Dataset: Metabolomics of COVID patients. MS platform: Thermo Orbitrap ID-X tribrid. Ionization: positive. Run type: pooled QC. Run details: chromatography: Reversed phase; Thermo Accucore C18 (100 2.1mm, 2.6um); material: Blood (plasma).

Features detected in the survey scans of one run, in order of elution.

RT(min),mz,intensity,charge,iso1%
10.38,309.2060,3.4e5,-,-
10.38,483.1864,2.5e5,1,32
10.38,531.2742,2.2e5,-,-
10.38,453.1675,2.2e5,-,-
10.38,603.2912,2.1e5,-,-
10.38,141.0911,1.9e5,-,-
10.38,254.2116,1.7e5,-,-
10.39,400.3421,1.7e6,1,23
10.39,225.0911,1.5e6,1,18
10.39,279.0994,8.0e5,1,18
10.39,286.1440,3.8e5,-,-
10.39,197.1536,2.9e5,-,-
10.39,430.3890,2.8e5,-,-
10.39,251.1644,2.6e5,-,-
10.39,99.0443,2.4e5,-,-
10.40,172.1697,7.5e5,-,-
10.40,446.2665,5.9e5,1,26
10.40,253.1793,3.8e5,-,-
10.40,353.2302,2.9e5,-,-
10.40,269.1744,1.5e5,-,-
10.41,409.1750,9.7e5,1,24
10.41,239.1618,3.7e5,-,-
10.41,256.2272,2.6e5,-,-
10.41,329.2305,1.6e5,-,-
10.41,125.0598,1.5e5,-,-
10.42,337.0751,6.7e5,1,19
10.42,267.1568,4.4e5,-,-
10.42,312.3626,2.8e5,-,-
10.42,155.1067,2.4e5,-,-
10.42,347.2216,2.3e5,-,-
10.42,227.1643,1.9e5,-,-
10.42,209.1170,1.8e5,-,-
10.42,153.0910,1.6e5,-,-
10.42,409.2563,1.6e5,-,-
10.42,211.1330,1.5e5,-,-
10.44,448.3057,7.4e5,1,28
10.44,237.1849,6.7e5,-,-
10.44,228.1959,4.2e5,-,-
10.44,295.2266,3.6e5,-,-
10.44,279.1933,3.3e5,-,-
10.44,229.1799,3.1e5,-,-
10.44,249.1825,2.5e5,-,-
10.44,428.3734,2.5e5,-,-
10.44,283.1882,2.3e5,-,-
10.44,139.0754,2.1e5,-,-
10.44,488.2860,1.7e5,-,-
10.44,237.1460,1.6e5,-,-
10.44,296.2198,1.6e5,-,-
10.45,221.1173,8.3e5,-,-
10.45,488.2983,8.2e5,1,21
10.45,251.1278,7.9e5,-,-
10.45,458.4204,5.3e5,-,-
10.45,199.1693,4.5e5,-,-
10.45,430.2952,4.1e5,1,38
10.45,288.0041,4.0e5,-,-
10.45,181.1587,3.7e5,-,-
10.45,291.1205,3.5e5,-,-
10.45,251.1618,3.0e5,-,-
10.45,259.1668,2.3e5,-,-
10.45,336.2534,2.0e5,-,-
10.45,181.1223,2.0e5,-,-
10.45,257.2112,1.9e5,-,-
10.45,167.1431,1.9e5,-,-
10.45,412.2846,1.6e5,-,-
10.46,195.1015,1.2e6,1,10
10.46,211.1693,3.4e5,-,-
10.46,97.0650,3.3e5,-,-
10.46,395.2588,2.7e5,-,-
10.46,167.0704,2.4e5,-,-
10.46,125.0962,2.2e5,-,-
10.46,115.0755,2.1e5,-,-
10.46,283.1541,2.1e5,-,-
10.46,255.1954,2.0e5,-,-
10.46,339.1956,1.9e5,-,-
10.46,311.2217,1.6e5,-,-
10.46,207.1356,1.5e5,-,-
10.46,367.2091,1.5e5,-,-
10.47,159.0764,3.8e5,-,-
10.47,161.0961,3.5e5,-,-
10.47,241.1774,2.7e5,-,-
10.47,221.1513,2.7e5,-,-
10.47,203.1068,2.5e5,-,-
10.47,357.2816,2.3e5,-,-
10.47,113.0599,1.8e5,-,-
10.47,279.1101,1.8e5,-,-
10.47,149.1325,1.6e5,-,-
10.47,341.2506,1.6e5,-,-
10.48,299.1619,1.4e6,1,17
10.48,359.2404,2.8e5,-,-
10.48,355.2658,2.4e5,-,-
10.48,137.0962,2.4e5,-,-
10.48,353.2506,2.2e5,-,-
10.48,186.1853,1.8e5,-,-
10.48,245.1598,1.7e5,-,-
10.48,349.2350,1.7e5,-,-
10.48,381.2612,1.6e5,-,-
10.48,396.3624,1.5e5,-,-
10.49,273.2062,1.5e6,1,17
10.49,131.0816,7.4e5,-,-
10.49,223.1693,2.1e5,-,-
10.49,457.2777,1.8e5,-,-
10.49,135.1169,1.5e5,-,-
10.50,259.1904,7.2e5,1,13
10.50,129.0660,5.6e5,-,-
10.50,121.1013,4.4e5,-,-
10.50,231.1592,3.1e5,-,-
10.50,225.1850,3.0e5,-,-
10.50,241.1799,2.6e5,-,-
10.50,107.0857,2.5e5,-,-
10.50,302.2691,2.3e5,-,-
10.50,311.0983,2.3e5,-,-
10.50,198.1853,2.0e5,-,-
10.50,81.0701,2.0e5,-,-
10.51,237.2214,1.9e6,1,18
10.51,411.0938,1.4e6,1,25
10.51,281.1385,9.4e5,1,18
10.51,297.0826,9.3e5,-,-
10.51,249.1848,7.1e5,1,15
10.51,251.2370,6.2e5,-,-
10.51,163.1482,6.0e5,-,-
10.51,337.2352,4.8e5,-,-
10.51,389.1117,4.6e5,-,-
10.51,213.1850,4.5e5,-,-
10.51,373.2737,4.3e5,1,23
10.51,95.0858,3.7e5,-,-
10.51,323.2069,3.3e5,-,-
10.51,123.1169,3.2e5,-,-
10.51,195.1743,3.0e5,-,-
10.51,139.1118,2.5e5,-,-
10.51,393.2613,2.4e5,-,-
10.51,456.2744,2.3e5,-,-
10.51,357.1569,2.2e5,-,-
10.51,113.0963,2.2e5,-,-
10.51,239.2006,2.1e5,-,-
10.51,173.5356,1.9e5,-,-
10.51,298.0821,1.7e5,-,-
10.51,349.2715,1.6e5,-,-
10.51,133.0649,1.5e5,-,-
10.51,353.2683,1.5e5,-,-
10.52,123.0806,9.3e5,-,-
10.52,339.2507,5.7e5,1,20
10.52,109.1014,4.9e5,-,-
10.52,267.1932,3.0e5,-,-
10.52,188.1645,2.6e5,-,-
10.52,223.1694,2.0e5,-,-
10.52,251.2004,2.0e5,-,-
10.52,393.2431,1.8e5,-,-
10.52,153.1274,1.7e5,-,-
10.52,431.2768,1.5e5,-,-
10.53,365.2661,9.8e5,1,21
10.53,414.3002,7.3e5,1,29
10.53,351.0905,6.7e5,-,-
10.53,281.2476,6.4e5,-,-
10.53,288.2535,6.0e5,-,-
10.53,368.4250,3.0e5,-,-
10.53,229.0860,2.9e5,-,-
10.53,240.2322,2.7e5,-,-
10.53,245.2112,2.2e5,-,-
10.53,360.3109,1.6e5,-,-
10.54,432.3108,1.9e6,1,32
10.54,409.2925,8.5e5,1,23
10.54,269.2476,6.3e5,1,20
10.54,269.2112,3.4e5,-,-
10.54,191.1026,2.9e5,-,-
10.54,265.1775,2.5e5,-,-
10.54,267.1720,2.3e5,-,-
10.54,453.3189,1.5e5,-,-
10.55,472.3034,1.1e6,1,27
10.55,291.2297,5.3e5,-,-
10.55,251.1278,4.9e5,-,-
10.55,365.1359,3.7e5,-,-
10.55,327.2144,3.5e5,-,-
10.55,367.2455,2.6e5,-,-
10.55,377.2663,2.0e5,-,-
10.55,163.0754,2.0e5,-,-
10.55,263.2370,1.6e5,-,-
10.55,267.2316,1.5e5,-,-
10.56,119.0191,1.1e6,-,-
10.56,335.1255,8.5e5,1,15
10.56,341.2870,6.9e5,-,-
10.56,407.1829,5.2e5,1,37
10.56,227.2007,4.8e5,1,26
10.56,399.2506,4.6e5,-,-
10.56,421.2325,4.3e5,-,-
10.56,313.1436,3.6e5,-,-
10.56,257.2264,3.3e5,-,-
10.56,355.2662,3.1e5,-,-
10.56,91.0545,2.3e5,-,-
10.56,458.3242,2.2e5,-,-
10.56,169.0860,2.1e5,-,-
10.57,285.2426,8.3e5,1,20
10.57,293.2089,8.3e5,1,17
10.57,205.0860,5.8e5,-,-
10.57,163.0390,4.7e5,-,-
10.57,253.2162,3.3e5,-,-
10.57,347.1340,1.9e5,-,-
10.57,209.1901,1.7e5,-,-
10.57,235.2056,1.5e5,-,-
10.57,265.2164,1.5e5,-,-
10.59,173.0921,1.4e6,-,-
10.59,255.2319,5.6e5,-,-
10.59,279.2319,3.9e5,-,-
10.59,271.2269,2.9e5,-,-
10.59,409.2744,2.8e5,-,-
10.59,299.2195,2.5e5,-,-
10.59,343.2455,2.1e5,-,-
10.59,338.2326,1.9e5,-,-
10.59,258.2427,1.5e5,-,-
10.60,200.2009,1.1e6,1,12
10.60,106.9639,1.0e6,-,-
10.60,485.1125,5.8e5,1,32
10.60,463.1305,3.2e5,-,-
10.60,339.2892,2.6e5,-,-
10.60,445.1200,2.5e5,-,-
10.60,361.2712,2.2e5,-,-
10.60,115.0867,1.8e5,-,-
10.60,323.2766,1.6e5,-,-
10.61,119.0191,1.2e6,-,-
10.61,397.2924,6.0e5,1,24
10.61,357.2998,3.8e5,-,-
10.61,335.2195,3.7e5,-,-
10.61,758.5687,3.3e5,1,48
10.61,315.1934,2.2e5,-,-
10.61,417.3361,2.0e5,-,-
10.61,315.1568,1.9e5,-,-
10.61,221.1538,1.9e5,-,-
10.61,323.2196,1.8e5,-,-
10.62,355.2842,9.8e5,1,26
10.62,339.2713,8.4e5,-,-
10.62,190.0903,6.7e5,-,-
10.62,419.1828,4.3e5,1,32
10.62,251.2006,3.4e5,-,-
10.62,373.2946,1.9e5,-,-
10.62,297.2038,1.9e5,-,-
10.62,369.2813,1.9e5,-,-
10.62,394.3291,1.7e5,-,-
10.63,132.9584,8.5e5,-,-
10.63,425.2144,5.4e5,-,-
10.63,204.1417,3.5e5,-,-
10.63,295.2269,2.6e5,-,-
10.63,522.5969,2.4e5,-,-
10.63,351.2507,2.1e5,-,-
10.63,222.1829,2.1e5,-,-
10.63,372.3471,2.0e5,-,-
10.63,317.2089,1.9e5,-,-
10.63,403.2325,1.8e5,-,-
10.64,397.2008,2.9e5,-,-
10.64,343.3025,2.4e5,-,-
10.64,419.3136,1.8e5,-,-
10.64,282.2510,1.7e5,-,-
10.65,236.0959,1.4e6,-,-
10.65,319.2246,4.8e5,-,-
10.65,411.2900,3.3e5,-,-
10.65,493.3135,2.5e5,-,-
10.65,145.0972,2.2e5,-,-
10.66,101.0963,7.4e5,-,-
10.66,425.1092,7.1e5,1,21
10.66,297.2420,5.0e5,-,-
10.66,379.2637,4.7e5,-,-
10.66,295.1882,3.3e5,-,-
10.66,449.2872,3.1e5,-,-
10.66,397.3107,2.5e5,-,-
10.66,405.2611,2.3e5,-,-
10.66,537.3395,1.7e5,-,-
10.67,309.2038,1.3e6,1,18
10.67,371.1011,7.5e5,1,23
10.67,199.1693,4.5e5,-,-
10.67,463.2324,4.4e5,1,29
10.67,111.1170,3.1e5,-,-
10.67,263.1981,2.9e5,-,-
10.67,313.2352,2.8e5,-,-
10.67,357.2611,2.5e5,-,-
10.67,531.2201,2.3e5,-,-
10.67,391.3183,1.7e5,-,-
10.67,214.2166,1.6e5,-,-
10.68,84.9599,1.7e6,-,-
10.68,241.2163,4.4e5,-,-
10.68,559.1312,3.1e5,1,41
10.68,267.2683,2.9e5,-,-
10.68,401.2873,2.3e5,-,-
10.68,267.6556,2.3e5,-,-
10.68,173.5358,2.0e5,-,-
10.68,536.3344,1.5e5,-,-
10.69,116.9482,8.7e5,-,-
10.69,371.3267,7.6e5,1,21
10.69,88.9534,4.2e5,-,-
10.69,340.2747,2.1e5,-,-
10.69,399.2140,1.9e5,-,-
10.69,144.0849,1.8e5,-,-
10.70,283.2633,1.4e6,1,19
10.70,323.2558,9.6e5,1,20
10.70,305.2453,7.1e5,1,29
10.70,534.3166,4.4e5,-,-
10.70,469.1858,3.0e5,-,-
10.70,327.2508,2.2e5,-,-
10.70,225.0911,2.0e5,-,-
10.70,637.3050,1.9e5,-,-
10.70,316.2847,1.7e5,-,-
10.70,491.1676,1.7e5,-,-
10.70,307.2610,1.7e5,-,-
10.71,118.9791,6.3e5,-,-
10.71,299.2582,4.6e5,1,16
10.71,550.6286,3.7e5,1,38
10.71,265.2527,2.9e5,-,-
10.72,321.2402,1.5e6,1,20
10.72,313.2738,8.9e5,1,22
10.72,393.2794,4.4e5,-,-
10.72,333.2765,4.1e5,-,-
10.72,311.2946,4.1e5,-,-
10.72,363.2870,3.4e5,-,-
10.72,395.2951,2.8e5,-,-
10.72,169.0858,2.3e5,-,-
10.72,429.2613,1.8e5,-,-
10.72,363.1567,1.5e5,-,-
10.73,101.0963,9.3e5,-,-
10.73,683.4335,5.1e5,1,41
10.73,132.0656,2.8e5,-,-
10.73,419.2509,2.4e5,-,-
10.73,363.2200,2.2e5,-,-
10.73,771.4861,1.9e5,-,-
10.73,678.4784,1.9e5,-,-
10.73,463.2775,1.6e5,-,-
10.74,595.3816,1.7e6,1,30
10.74,529.3734,3.2e5,-,-
10.74,326.2956,2.7e5,-,-
10.74,573.3998,2.6e5,-,-
10.74,727.4597,2.4e5,-,-
10.74,634.4522,2.3e5,1,45
10.74,88.9687,2.2e5,-,-
10.74,275.2582,1.9e5,-,-
10.75,116.9860,1.8e6,-,-
10.75,546.4001,8.3e5,1,35
10.75,502.3738,8.2e5,1,27
10.75,458.3476,7.8e5,1,28
10.75,639.4076,7.7e5,1,40
10.75,397.2946,5.9e5,1,23
10.75,441.3209,5.9e5,1,26
10.75,590.4262,5.4e5,1,26
10.75,272.2585,5.2e5,-,-
10.75,485.3473,4.7e5,1,27
10.75,250.0862,3.5e5,-,-
10.75,287.2069,3.1e5,-,-
10.75,384.1933,2.7e5,-,-
10.75,289.1309,2.6e5,-,-
10.75,370.2950,2.3e5,-,-
10.75,183.1016,2.2e5,-,-
10.75,441.2639,2.1e5,-,-
10.75,178.0863,1.7e5,-,-
10.76,102.0093,1.0e6,-,-
10.76,414.3213,5.7e5,1,16
10.76,331.2245,4.7e5,1,22
10.76,336.3262,2.9e5,-,-
10.76,327.2715,2.5e5,-,-
10.76,294.2405,2.2e5,-,-
10.76,283.2246,1.8e5,-,-
10.76,371.2768,1.7e5,-,-
10.76,70.9806,1.6e5,-,-
10.76,285.2247,1.6e5,-,-
10.76,236.0896,1.5e5,-,-
10.77,116.9482,9.1e5,-,-
10.77,88.9534,4.2e5,-,-
10.77,427.2455,3.7e5,-,-
10.77,526.2929,3.3e5,-,-
10.77,227.1278,3.0e5,-,-
10.77,307.2246,2.8e5,-,-
10.77,284.0837,2.5e5,-,-
10.77,383.2951,2.0e5,-,-
10.77,191.9721,1.6e5,-,-
10.77,452.2772,1.5e5,-,-
10.78,285.2425,3.2e5,-,-
10.78,445.1200,2.8e5,-,-
10.78,223.0637,2.3e5,-,-
10.78,188.0747,2.0e5,-,-
10.78,356.3062,1.6e5,-,-
10.79,325.2351,1.4e6,1,19
10.79,499.1284,3.1e5,-,-
10.79,349.1773,2.2e5,-,-
10.81,355.2820,5.8e5,1,27
10.81,217.0820,5.2e5,-,-
10.81,159.9823,3.0e5,-,-
10.81,267.2296,2.7e5,-,-
10.81,352.3210,2.5e5,-,-
10.81,297.2424,2.0e5,-,-
10.82,311.2558,1.9e6,1,17
10.82,101.0963,9.3e5,-,-
10.82,502.2928,9.3e5,1,30
10.82,73.0650,9.1e5,-,-
10.82,135.0322,5.9e5,-,-
10.82,289.2739,4.3e5,-,-
10.82,120.9593,3.2e5,-,-
10.82,335.2559,3.1e5,-,-
10.82,121.0166,2.9e5,-,-
10.82,70.9806,2.4e5,-,-
10.82,477.3187,2.4e5,-,-
10.82,138.9517,2.0e5,-,-
10.82,374.3029,1.9e5,-,-
10.82,101.0097,1.7e5,-,-
10.82,262.6347,1.6e5,-,-
10.83,104.9483,5.5e5,-,-
10.83,433.2924,2.3e5,1,28
